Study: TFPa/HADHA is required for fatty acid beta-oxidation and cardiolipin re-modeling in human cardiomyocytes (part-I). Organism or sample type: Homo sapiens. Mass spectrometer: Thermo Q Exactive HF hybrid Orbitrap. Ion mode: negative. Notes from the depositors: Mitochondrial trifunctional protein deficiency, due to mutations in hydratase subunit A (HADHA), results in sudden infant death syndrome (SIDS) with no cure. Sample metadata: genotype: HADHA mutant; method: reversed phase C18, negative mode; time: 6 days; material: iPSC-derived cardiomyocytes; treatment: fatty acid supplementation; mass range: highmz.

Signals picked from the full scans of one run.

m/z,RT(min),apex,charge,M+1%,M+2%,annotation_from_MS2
1712.120,4.45,3.5e5,1,94,55,
1604.113,4.45,2.9e5,1,108,43,
1641.095,4.45,2.8e5,-,-,-,
1444.011,4.45,1.8e5,-,-,-,
1634.074,4.46,5.0e6,1,98,53,
1665.096,4.46,6.7e5,1,102,57,
1470.027,4.47,7.6e5,1,87,44,
1697.084,4.47,6.6e5,1,100,68,
1673.084,4.47,5.0e5,-,-,-,
1691.115,4.47,2.6e5,1,99,49,
1660.090,4.48,5.5e5,1,97,60,
1656.056,4.48,1.7e5,1,99,-,
1574.089,4.48,1.0e6,1,99,51,
1559.052,4.48,9.2e5,1,96,46,
1527.063,4.48,5.2e5,1,98,55,
1590.073,4.48,3.5e5,1,101,74,
1566.074,4.48,3.1e5,1,95,-,
1642.106,4.48,2.9e5,-,-,-,
1622.061,4.48,2.0e5,1,113,-,
1553.081,4.48,1.8e5,1,100,59,
1496.044,4.49,1.1e7,1,89,43,C80H153O20P2-
1611.073,4.49,1.2e6,1,57,24,
1535.053,4.49,5.6e5,1,87,47,
1616.089,4.49,3.4e5,1,108,77,
1598.066,4.49,2.6e5,1,95,47,
1509.038,4.49,2.4e5,1,98,53,
1581.027,4.49,1.5e5,1,97,86,
1649.080,4.49,4.3e5,1,62,-,
1518.025,4.50,1.6e5,1,87,47,
1585.068,4.50,1.3e6,1,93,48,
1674.092,4.50,5.6e5,1,86,46,
1700.103,4.50,3.1e5,1,58,25,
1624.080,4.50,3.0e5,1,83,41,
1503.064,4.50,1.7e5,1,85,46,
1607.048,4.51,2.8e5,-,-,-,
1696.073,4.52,2.2e5,-,-,-,
1643.112,4.53,2.1e5,-,-,-,
1593.094,4.55,2.2e5,-,-,-,
1568.088,4.57,1.8e5,1,88,-,
1489.096,4.59,3.6e5,1,92,-,
1476.101,4.60,1.6e5,-,-,-,
1532.136,4.61,3.4e5,1,90,46,
1440.107,4.61,2.4e5,1,90,74,
1447.616,4.61,1.9e5,1,31,7,
1464.149,4.62,5.9e6,1,89,42,
1450.134,4.62,2.0e6,1,91,43,
1517.126,4.62,5.6e5,1,98,56,
1491.108,4.62,4.6e5,1,79,42,
1546.153,4.62,3.7e5,1,83,40,
1478.109,4.62,3.5e5,1,66,32,
1447.103,4.62,2.4e5,1,75,32,
1477.101,4.62,2.2e5,-,-,-,
1503.112,4.62,1.8e5,-,-,-,
1808.424,4.62,1.8e5,2,210,-,
1590.132,4.65,9.5e5,1,94,51,
1504.118,4.66,1.9e5,1,69,38,
1539.109,4.67,3.1e5,1,80,-,
1515.112,4.68,6.7e5,1,88,-,
1537.094,4.68,2.4e5,1,86,-,
1701.117,4.68,1.9e5,1,99,57,
1626.095,4.69,2.6e5,1,102,54,
1618.104,4.69,2.0e5,1,106,83,
1568.086,4.70,2.7e5,1,93,79,
1593.091,4.70,2.1e5,1,139,90,
1518.073,4.70,6.4e5,1,92,71,
1543.059,4.70,1.5e5,1,61,29,
1207.770,4.72,9.5e5,1,71,27,
1470.076,4.72,7.3e5,1,84,43,
1456.060,4.72,2.4e5,1,90,42,
1233.784,4.73,5.9e5,1,75,29,
1540.052,4.73,5.7e5,1,82,49,
1493.132,4.73,3.1e5,1,95,46,
1563.109,4.74,1.6e5,1,71,41,
1566.063,4.76,1.6e5,1,85,-,
1593.092,4.77,1.8e5,1,98,54,
1701.115,4.78,5.7e5,1,97,54,
1562.052,4.78,4.3e5,1,90,50,
1259.799,4.78,2.7e5,1,77,34,
1688.115,4.78,2.0e5,1,91,83,
1544.083,4.78,1.7e5,1,91,-,
1776.138,4.79,6.4e6,1,105,61,
1619.111,4.79,2.7e6,1,99,51,
1802.150,4.79,6.4e5,1,107,59,
1798.117,4.79,4.5e5,1,102,56,
1522.106,4.79,3.7e5,1,95,47,
1727.128,4.79,2.8e5,1,77,-,
1508.091,4.79,1.8e5,-,-,-,
1509.095,4.80,1.6e5,-,-,-,
1609.066,4.80,3.6e5,1,108,56,
1452.043,4.80,3.2e5,1,94,45,
1726.120,4.80,2.1e5,-,-,-,
1669.127,4.82,1.6e6,1,102,57,
1502.059,4.82,6.9e5,1,95,-,
1622.136,4.84,3.4e6,1,94,50,
1572.121,4.84,1.4e6,1,90,-,
1608.122,4.84,1.0e6,1,101,51,
1558.106,4.84,4.5e5,1,93,-,
1594.105,4.86,2.8e5,1,113,-,
1528.074,4.87,6.3e5,1,100,53,
1648.151,4.87,7.0e5,1,92,52,
